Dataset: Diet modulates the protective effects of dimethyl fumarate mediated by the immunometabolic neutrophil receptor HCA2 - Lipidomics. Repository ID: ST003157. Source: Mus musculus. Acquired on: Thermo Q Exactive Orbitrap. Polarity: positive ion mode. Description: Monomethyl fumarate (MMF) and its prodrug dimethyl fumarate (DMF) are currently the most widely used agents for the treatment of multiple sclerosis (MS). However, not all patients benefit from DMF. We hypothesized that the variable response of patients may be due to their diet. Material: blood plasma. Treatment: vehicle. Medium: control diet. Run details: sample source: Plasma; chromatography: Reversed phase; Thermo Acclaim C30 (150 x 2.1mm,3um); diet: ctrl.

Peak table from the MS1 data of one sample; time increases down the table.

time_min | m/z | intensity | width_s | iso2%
25.12 | 822.7524 | 3.2e5 | 6 | -
25.12 | 931.7684 | 2.7e5 | 10 | -
25.12 | 760.5830 | 2.7e5 | 6 | -
25.37 | 1501.4218 | 3.8e5 | 11 | 70
25.53 | 874.7882 | 8.2e5 | 5 | -
25.53 | 695.5757 | 7.0e5 | 5 | 14
25.53 | 879.7435 | 5.3e5 | 5 | -
25.53 | 877.8070 | 4.1e5 | 5 | -
25.53 | 900.8041 | 3.7e5 | 5 | -
25.53 | 872.7730 | 3.7e5 | 5 | -
25.53 | 898.7893 | 3.3e5 | 5 | -
25.53 | 719.5754 | 2.4e5 | 5 | -
25.53 | 877.7287 | 2.3e5 | 5 | -
25.91 | 1529.4506 | 2.5e5 | 11 | 74
25.96 | 874.7852 | 2.7e6 | 6 | -
25.96 | 876.7996 | 1.9e6 | 6 | 17
25.96 | 872.7705 | 1.4e6 | 6 | -
25.96 | 695.5736 | 1.1e6 | 6 | 14
25.96 | 900.8005 | 1.1e6 | 6 | -
25.96 | 898.7858 | 1.0e6 | 6 | -
25.96 | 879.7405 | 9.4e5 | 6 | -
25.96 | 902.8169 | 8.3e5 | 6 | -
25.96 | 881.7558 | 6.1e5 | 6 | 21
25.96 | 848.7699 | 6.0e5 | 6 | -
25.96 | 671.5736 | 5.3e5 | 6 | -
25.96 | 877.7265 | 5.0e5 | 6 | -
25.96 | 690.6189 | 4.0e5 | 6 | -
25.96 | 577.5187 | 4.0e5 | 6 | -
25.96 | 905.7563 | 3.7e5 | 6 | -
25.96 | 903.7418 | 3.7e5 | 6 | -
25.96 | 575.5020 | 3.3e5 | 6 | -
25.96 | 829.7978 | 3.1e5 | 6 | -
25.96 | 926.8173 | 3.0e5 | 6 | -
25.96 | 846.7545 | 2.9e5 | 6 | -
25.96 | 719.5736 | 2.8e5 | 6 | -
25.96 | 1569.4817 | 2.8e5 | 9 | 81
25.96 | 601.5186 | 2.6e5 | 6 | -
25.96 | 853.7258 | 2.3e5 | 6 | -
25.96 | 603.5330 | 2.3e5 | 6 | -
27.07 | 874.7876 | 3.7e5 | 5 | -
